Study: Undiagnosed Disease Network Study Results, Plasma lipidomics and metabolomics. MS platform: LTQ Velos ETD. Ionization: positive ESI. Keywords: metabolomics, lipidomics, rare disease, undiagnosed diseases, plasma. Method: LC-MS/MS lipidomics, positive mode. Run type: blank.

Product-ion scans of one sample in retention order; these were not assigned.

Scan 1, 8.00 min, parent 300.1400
124.058:9 172.057:17 185.118:11 187.119:6 198.102:12 200.049:6 206.099:6 219.279:6 225.252:6 238.066:7 240.117:36 242.279:5 244.160:14 263.753:10 272.206:11 277.037:7 283.098:100 290.712:10

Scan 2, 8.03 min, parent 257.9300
101.067:16 102.969:18 146.893:44 160.181:13 170.061:18 193.096:29 196.944:15 198.062:22 214.065:14 215.071:21 216.063:26 222.120:22 223.110:28 226.186:20 228.029:17 239.164:44 240.130:100 241.052:94

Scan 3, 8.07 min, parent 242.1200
81.088:10 121.977:4 128.082:14 136.117:3 155.176:4 159.158:11 166.791:6 181.222:5 182.156:16 184.890:6 197.985:8 199.014:17 200.108:70 206.185:4 206.948:16 223.241:10 224.167:100 225.272:71

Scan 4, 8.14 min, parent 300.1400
69.044:9 109.933:7 198.887:11 201.195:5 210.120:14 214.897:9 237.978:16 238.903:12 240.041:24 242.064:13 244.180:10 245.266:6 254.266:19 256.115:5 272.237:18 281.264:9 282.259:68 283.244:100

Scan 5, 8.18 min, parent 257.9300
103.101:15 147.043:18 153.096:8 157.998:9 172.962:10 187.078:8 188.115:18 197.096:16 198.099:65 199.086:15 200.222:14 204.196:16 215.187:19 216.211:15 222.247:11 229.276:18 239.287:38 241.302:100

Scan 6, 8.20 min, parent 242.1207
80.939:14 101.093:14 109.123:9 144.076:8 154.085:21 170.950:8 178.143:8 181.168:24 182.162:42 184.108:8 196.225:10 198.198:13 200.114:14 201.228:11 214.202:10 223.262:13 224.238:100 225.177:36

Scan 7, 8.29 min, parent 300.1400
106.099:8 141.992:12 164.079:8 168.090:32 199.966:29 208.223:8 223.072:15 225.919:21 240.144:68 241.077:14 242.010:8 243.118:11 258.186:32 265.116:7 268.185:7 272.329:34 282.231:82 283.158:100

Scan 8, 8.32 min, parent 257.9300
85.062:4 119.064:9 121.991:5 129.046:8 133.075:3 147.129:6 169.078:4 171.107:5 179.151:4 183.113:13 186.080:6 198.193:7 200.189:5 215.059:33 230.145:38 239.231:36 240.108:100 241.112:88

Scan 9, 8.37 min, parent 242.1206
81.043:8 88.102:8 101.071:6 104.926:6 158.085:6 171.999:8 177.863:5 180.219:18 180.999:7 182.025:46 183.089:26 184.158:6 200.072:52 201.038:6 206.147:16 214.094:19 224.225:100 225.187:33

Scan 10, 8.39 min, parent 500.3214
236.099:7 301.037:13 343.180:6 357.112:14 415.125:65 437.248:6 440.177:10 441.186:20 442.223:30 443.194:7 444.221:6 455.525:14 458.229:13 465.291:6 481.119:6 482.370:53 483.347:100 491.489:11

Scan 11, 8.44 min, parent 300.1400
98.980:4 101.016:4 165.042:4 184.201:24 197.997:9 221.181:4 223.160:5 241.227:9 245.164:3 265.280:14 282.166:73 283.161:100 284.218:7

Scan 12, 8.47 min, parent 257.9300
85.014:12 117.028:10 127.085:24 129.135:17 166.182:11 172.098:10 174.069:9 183.061:29 184.087:11 199.137:10 201.166:10 212.231:20 214.157:13 216.166:21 230.224:36 232.986:14 240.196:81 241.179:100

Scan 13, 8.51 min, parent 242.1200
80.993:17 88.124:8 114.097:7 127.147:10 138.114:10 148.081:11 150.921:9 156.114:26 165.120:7 167.997:13 182.176:31 196.214:6 200.136:27 200.794:11 212.192:12 214.138:10 224.074:100 225.151:61

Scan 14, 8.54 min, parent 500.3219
164.026:10 301.139:10 343.128:23 346.199:12 357.246:9 368.063:9 415.019:63 415.973:12 440.126:27 442.050:28 444.267:10 455.131:28 458.032:11 464.109:14 481.271:15 482.303:50 483.292:100 491.588:30

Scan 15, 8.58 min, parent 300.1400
100.076:6 113.081:9 182.098:11 199.085:5 214.945:6 239.991:25 240.839:13 243.268:16 244.025:5 245.167:9 255.300:6 258.109:8 263.292:12 264.251:12 278.094:19 282.304:100 283.315:98

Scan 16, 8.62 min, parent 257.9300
114.019:6 125.049:6 138.156:7 140.013:6 161.034:7 183.208:7 196.860:6 198.105:16 199.129:19 212.225:10 215.203:9 217.038:8 221.099:9 226.156:18 229.180:5 239.098:16 240.183:39 241.085:100

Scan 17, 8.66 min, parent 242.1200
99.107:3 114.966:5 124.048:11 133.923:12 139.100:6 148.868:3 150.038:3 153.851:4 156.129:4 180.050:8 182.064:62 198.091:5 200.070:11 201.131:7 214.113:4 224.019:100 225.153:44

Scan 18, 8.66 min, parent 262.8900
104.992:12 109.101:1 164.922:2 180.981:1 245.226:3 262.888:100

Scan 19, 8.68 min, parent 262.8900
104.982:5 109.089:5 113.097:4 132.148:67 135.047:6 146.143:5 147.068:6 151.192:8 163.174:7 175.095:7 179.219:4 203.122:5 205.167:4 216.979:9 221.027:11 227.135:5 245.110:100 245.974:9

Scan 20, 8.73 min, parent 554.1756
239.293:11 313.192:10 340.336:13 353.181:7 357.211:8 371.093:60 378.166:9 469.121:28 470.076:9 478.365:8 491.151:17 493.231:13 494.216:19 496.309:12 518.838:20 535.535:17 536.577:66 537.368:100

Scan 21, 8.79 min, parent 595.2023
307.023:13 309.316:18 339.131:16 457.365:13 459.270:21 463.404:15 465.310:14 494.541:20 507.488:13 510.118:36 511.135:16 535.050:100 536.113:33 537.175:46 569.885:15 576.611:25 577.304:83 578.127:38

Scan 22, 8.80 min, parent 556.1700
371.234:22 373.322:6 423.366:4 436.274:4 458.366:3 471.122:11 471.988:4 493.127:22 494.268:5 495.781:9 498.263:7 520.071:5 537.706:8 538.466:36 539.469:100 547.393:10

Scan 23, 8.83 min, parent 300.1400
98.073:6 115.091:4 196.123:4 200.008:4 207.174:4 210.059:5 226.256:6 232.241:4 241.236:15 243.125:7 256.081:6 264.198:7 265.271:4 268.284:8 272.308:10 282.087:39 283.114:100 285.111:3

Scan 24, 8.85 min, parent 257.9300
115.064:8 139.844:14 145.123:7 151.024:8 155.099:9 157.946:7 159.018:20 184.137:23 186.043:8 197.155:33 198.145:11 201.159:10 215.129:34 217.095:31 239.290:11 240.278:54 241.243:100 241.910:14

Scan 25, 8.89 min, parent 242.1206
109.108:6 110.125:13 125.884:7 154.038:4 156.155:11 157.139:7 168.157:3 181.105:4 182.085:28 182.936:6 184.106:19 197.246:3 199.186:4 200.083:97 224.009:100 225.108:51

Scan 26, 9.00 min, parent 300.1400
114.110:9 146.946:3 178.112:11 197.228:7 200.247:19 214.987:9 244.228:13 245.098:4 246.216:4 258.001:13 259.126:5 264.143:14 282.274:37 283.295:100

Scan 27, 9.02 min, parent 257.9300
103.033:6 116.974:9 140.025:5 141.124:12 149.105:10 161.086:7 171.159:14 184.202:9 187.112:13 196.146:7 213.181:6 215.018:5 215.984:9 223.004:15 229.134:11 230.050:28 239.142:20 241.147:100

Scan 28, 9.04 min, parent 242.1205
81.053:8 104.021:9 110.025:3 141.038:7 142.185:5 164.092:6 166.190:4 168.134:9 169.079:11 170.172:8 181.908:56 184.890:18 198.175:3 200.111:26 201.161:4 224.134:100

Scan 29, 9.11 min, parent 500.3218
197.132:14 227.081:14 370.891:12 401.785:13 408.316:9 415.101:85 416.039:10 418.061:10 437.073:14 439.937:15 441.218:11 444.225:17 454.675:8 465.251:17 481.555:24 482.333:85 483.278:100 491.412:17

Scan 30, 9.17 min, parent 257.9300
111.102:8 131.106:9 159.044:8 165.139:9 166.049:16 197.198:16 198.129:45 199.030:8 199.878:8 201.228:17 212.074:15 214.910:27 223.128:15 226.214:10 229.101:12 233.916:12 240.218:96 241.123:100

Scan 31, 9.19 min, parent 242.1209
88.104:4 129.045:8 130.103:4 154.050:9 169.096:7 170.211:5 182.134:29 183.163:10 186.107:5 196.142:15 200.044:27 214.143:4 214.815:7 219.015:9 221.782:4 223.225:12 224.178:100 225.151:54

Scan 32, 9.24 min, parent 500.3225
203.036:11 262.294:8 343.203:11 385.284:12 415.046:57 437.297:7 440.040:18 440.981:9 442.017:28 442.988:7 444.123:14 456.311:9 457.074:7 464.093:8 465.092:19 481.268:11 482.216:62 483.308:100

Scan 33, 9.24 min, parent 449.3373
128.954:18 260.868:9 328.834:100 357.144:11 366.322:12 384.080:9 430.165:11

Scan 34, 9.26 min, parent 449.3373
167.091:4 211.125:4 329.145:5 333.341:6 363.775:8 367.380:6 369.258:12 385.694:6 389.279:44 391.237:14 413.374:16 414.365:9 415.390:5 431.337:100 432.307:10 434.260:5 440.357:29 441.235:22

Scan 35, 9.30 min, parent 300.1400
123.033:7 152.119:11 164.945:4 172.163:6 183.861:4 189.219:3 200.046:10 208.128:4 240.126:11 241.122:8 242.282:9 256.207:6 268.043:6 272.320:17 276.755:4 282.201:50 283.184:100

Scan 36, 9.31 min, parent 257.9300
89.987:21 129.973:7 135.015:6 151.200:8 154.924:30 165.161:18 167.065:17 181.215:11 183.171:15 192.000:9 197.096:10 198.132:30 215.055:18 216.036:16 222.977:27 239.011:9 240.155:100 241.116:61

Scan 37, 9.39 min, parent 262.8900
95.096:4 123.131:3 132.059:100 135.158:5 137.159:3 139.021:3 147.083:6 151.096:4 163.168:6 165.161:5 203.141:6 204.107:4 221.013:4 245.226:83 246.282:5

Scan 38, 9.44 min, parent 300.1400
125.041:6 137.076:7 193.246:10 196.796:4 214.921:3 219.273:3 225.234:10 233.142:5 243.815:15 265.269:7 268.127:5 270.102:14 271.263:18 282.305:49 283.276:100

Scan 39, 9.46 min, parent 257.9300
83.049:12 86.074:6 90.106:10 150.967:6 168.062:10 171.194:14 185.009:6 199.202:8 201.170:12 211.202:18 213.189:13 214.073:6 215.127:7 216.116:17 223.190:15 239.056:9 240.198:82 241.215:100

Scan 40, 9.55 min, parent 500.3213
180.085:6 229.062:8 343.147:17 357.146:14 365.191:9 415.130:92 418.966:9 437.021:16 440.111:26 441.048:23 442.082:36 442.841:15 444.275:11 455.013:13 469.469:6 474.992:9 482.107:100 483.305:88

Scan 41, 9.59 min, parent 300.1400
113.998:10 142.168:6 168.202:10 177.116:9 188.244:14 198.961:5 208.094:10 240.214:25 254.265:9 257.994:7 258.760:14 265.181:11 272.321:5 282.230:55 283.092:100 291.334:5

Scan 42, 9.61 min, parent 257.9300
109.091:8 111.146:10 137.065:7 153.094:6 169.148:10 170.795:6 174.172:15 183.030:29 184.239:8 190.986:8 198.094:7 199.106:10 202.202:12 222.194:8 237.770:11 239.269:21 240.289:100 241.228:41

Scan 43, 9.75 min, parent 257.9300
102.989:12 111.065:26 122.866:16 136.972:26 152.189:11 157.170:19 191.120:11 195.185:8 199.083:17 213.947:15 215.016:64 216.138:22 223.275:9 228.288:7 229.258:9 239.165:7 240.246:100 241.182:91

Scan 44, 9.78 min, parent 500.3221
287.131:9 309.110:10 370.236:8 407.229:8 414.978:79 415.833:13 437.288:8 438.044:10 439.988:24 441.037:15 442.269:11 444.301:24 465.111:25 481.565:19 482.211:60 483.176:100 491.258:8 491.871:15

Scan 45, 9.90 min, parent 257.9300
129.097:11 153.061:18 158.093:10 163.065:15 171.134:11 182.205:10 187.155:24 188.157:30 197.069:34 198.240:17 201.092:10 213.212:30 216.129:19 223.200:11 226.148:10 230.198:26 240.120:100 241.176:99

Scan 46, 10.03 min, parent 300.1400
93.090:11 110.023:8 138.956:6 162.918:14 195.136:5 201.087:4 226.102:9 240.132:31 240.963:5 241.902:16 243.176:6 252.020:11 254.205:49 255.233:12 257.065:10 258.250:9 282.083:28 283.121:100

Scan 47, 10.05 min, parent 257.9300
137.100:12 147.005:18 152.111:16 161.066:23 163.091:18 173.040:23 184.087:16 198.068:18 199.233:30 201.232:15 211.109:21 213.073:21 222.195:32 225.181:14 229.227:12 239.261:75 240.073:72 241.165:100

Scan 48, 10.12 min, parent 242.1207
71.083:12 81.004:6 123.082:10 130.140:8 154.130:15 165.123:4 169.038:13 173.117:4 182.114:40 196.246:37 197.211:5 200.144:33 205.187:9 206.256:16 208.190:5 215.122:10 224.055:100 225.244:38

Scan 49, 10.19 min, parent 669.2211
328.871:23 343.174:18 356.973:53 371.231:34 431.056:24 584.065:100 589.274:18 609.408:54 610.651:31 611.354:19 613.409:21 633.325:39 634.390:24 650.406:59 651.414:85 652.333:45 659.551:20 660.281:25

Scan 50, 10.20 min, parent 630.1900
209.021:15 223.009:36 225.020:32 355.087:23 356.146:13 357.038:35 371.121:42 372.128:25 373.055:100 445.128:13 446.127:11 447.122:52 545.234:12 594.279:17 595.085:46 611.489:11 612.425:35 613.247:20

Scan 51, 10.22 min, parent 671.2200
283.250:24 285.918:21 309.172:64 415.233:21 457.284:19 556.304:41 586.057:87 587.021:26 589.582:38 611.320:85 613.247:26 617.591:29 627.165:38 635.252:23 652.504:37 653.480:100 654.346:83 656.368:20

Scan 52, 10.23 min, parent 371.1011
149.045:5 266.999:43 268.977:3 281.051:11 285.010:100 299.061:7 339.037:4 355.070:55

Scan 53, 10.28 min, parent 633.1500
270.146:7 306.882:100 445.032:6 497.358:7 513.233:6 547.957:43 570.669:8 571.636:15 573.222:25 575.290:12 576.314:7 588.775:12 591.230:7 597.066:12 602.751:12 614.690:34 615.566:44 616.478:14

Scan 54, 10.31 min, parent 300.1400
156.832:3 160.071:12 215.089:8 239.981:19 243.223:4 245.176:3 253.837:10 258.216:30 264.284:4 283.213:100

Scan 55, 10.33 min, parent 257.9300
110.997:6 139.913:14 142.852:7 149.105:13 156.087:14 157.153:10 169.013:16 183.149:7 198.840:23 201.022:6 216.142:23 216.951:11 226.111:12 229.132:18 239.160:43 240.227:91 241.105:100 242.166:6

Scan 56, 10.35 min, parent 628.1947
102.092:59 133.086:100 141.055:22 157.998:24 235.150:20 244.155:50 251.987:24 284.270:24 289.885:27 300.836:71 318.846:54 328.835:74 357.150:26 377.084:25 507.079:28 526.718:23 557.272:22 610.412:25

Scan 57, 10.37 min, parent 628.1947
223.095:27 300.987:11 355.148:33 371.122:66 385.388:11 415.263:32 445.075:14 467.933:13 543.191:68 565.569:10 568.168:17 570.282:13 584.263:11 592.221:12 593.233:36 609.521:20 610.409:32 611.384:100

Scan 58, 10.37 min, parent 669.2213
147.022:15 151.052:13 164.920:23 213.925:16 283.274:14 283.292:13 306.850:19 326.385:14 328.834:100 360.091:17 439.847:15 493.585:16 499.085:30 566.720:24 609.144:16 657.304:18

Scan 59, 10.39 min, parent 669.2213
249.092:17 341.935:18 371.206:22 426.419:30 533.272:13 537.289:15 547.687:14 566.966:14 581.372:14 584.125:62 606.239:29 609.317:35 611.468:27 633.324:22 650.374:37 651.478:100 652.413:26 660.413:24

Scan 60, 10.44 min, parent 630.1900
371.290:24 377.245:14 395.283:15 415.314:17 416.389:21 494.168:17 512.979:17 545.151:79 566.992:15 570.367:22 571.348:27 572.338:32 586.166:22 594.585:13 595.458:24 611.669:89 612.588:100 613.449:72

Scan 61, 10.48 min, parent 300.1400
113.963:8 123.106:5 127.035:4 168.146:6 174.154:3 182.121:3 183.095:8 199.131:4 215.062:3 240.092:14 241.124:4 242.249:4 246.155:3 263.834:6 282.126:49 283.192:100

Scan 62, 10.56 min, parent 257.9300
95.110:12 109.108:14 126.113:13 150.002:18 155.099:23 173.089:15 183.113:29 183.939:11 197.173:22 198.241:22 202.153:14 212.196:11 213.207:27 216.175:34 229.151:25 239.017:52 240.209:80 241.259:100

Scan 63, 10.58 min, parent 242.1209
100.060:19 101.053:19 113.149:11 135.092:16 136.904:21 152.083:13 160.093:11 166.187:8 182.027:42 182.953:33 195.248:12 196.198:32 197.935:11 199.992:42 205.189:8 206.207:15 224.213:100 225.191:56

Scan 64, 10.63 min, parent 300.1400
98.093:4 108.047:6 164.062:5 170.013:15 190.003:9 199.030:15 212.187:7 218.921:5 239.987:15 240.976:25 242.137:9 245.196:23 254.217:28 258.263:5 264.178:8 265.190:4 282.242:22 283.352:100

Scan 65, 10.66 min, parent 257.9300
122.943:18 128.036:32 147.046:25 173.168:13 181.210:17 186.011:31 188.189:18 189.939:17 197.204:34 198.175:58 205.122:25 209.191:16 215.167:20 216.102:21 229.129:26 230.168:15 240.091:100 241.119:72

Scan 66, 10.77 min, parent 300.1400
122.948:6 124.022:5 133.867:9 154.025:10 159.006:8 170.981:3 177.184:4 214.955:4 229.226:5 239.877:18 258.306:12 265.198:7 282.209:11 283.279:100

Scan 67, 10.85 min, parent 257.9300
100.115:26 137.165:6 145.073:12 158.064:12 173.149:9 184.082:8 196.839:9 197.900:39 199.239:17 205.257:16 213.025:16 215.001:17 223.040:8 230.190:16 238.170:23 239.075:38 240.297:50 241.220:100

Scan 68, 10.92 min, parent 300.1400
123.092:11 129.140:9 172.093:15 195.029:6 197.214:30 199.057:8 214.166:5 224.227:7 225.248:12 226.124:5 240.134:14 241.034:9 245.230:6 254.236:8 255.103:34 271.783:8 282.204:76 283.199:100

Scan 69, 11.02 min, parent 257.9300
141.099:18 146.946:11 150.155:6 166.099:12 171.018:12 183.189:10 184.828:13 186.031:8 194.782:4 198.065:7 201.178:12 215.215:12 230.277:7 233.197:10 239.179:23 240.202:100 241.153:80 241.778:6

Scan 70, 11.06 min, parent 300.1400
90.031:5 109.965:5 114.120:6 167.051:6 197.180:10 240.166:34 254.253:12 264.938:8 268.293:6 282.246:67 283.189:100

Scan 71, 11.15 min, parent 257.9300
89.112:16 117.103:7 122.981:12 124.125:7 150.930:7 173.969:12 179.204:12 181.152:7 185.930:6 197.211:14 198.071:27 199.142:10 203.167:10 215.157:31 216.082:14 217.164:12 223.271:26 241.275:100

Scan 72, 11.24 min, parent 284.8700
164.921:4 229.105:3 284.870:100

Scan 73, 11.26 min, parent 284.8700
95.030:20 99.127:16 102.058:11 170.119:11 187.123:18 199.888:12 202.994:32 223.012:17 225.272:45 227.065:24 229.216:13 239.291:24 243.145:25 249.237:21 257.168:14 266.274:33 267.173:100 268.161:17

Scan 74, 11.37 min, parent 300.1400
100.134:7 105.943:8 168.037:10 171.117:4 182.095:12 187.210:4 199.247:9 206.973:5 215.069:4 240.233:15 254.080:5 258.200:7 269.275:6 282.227:37 283.257:100
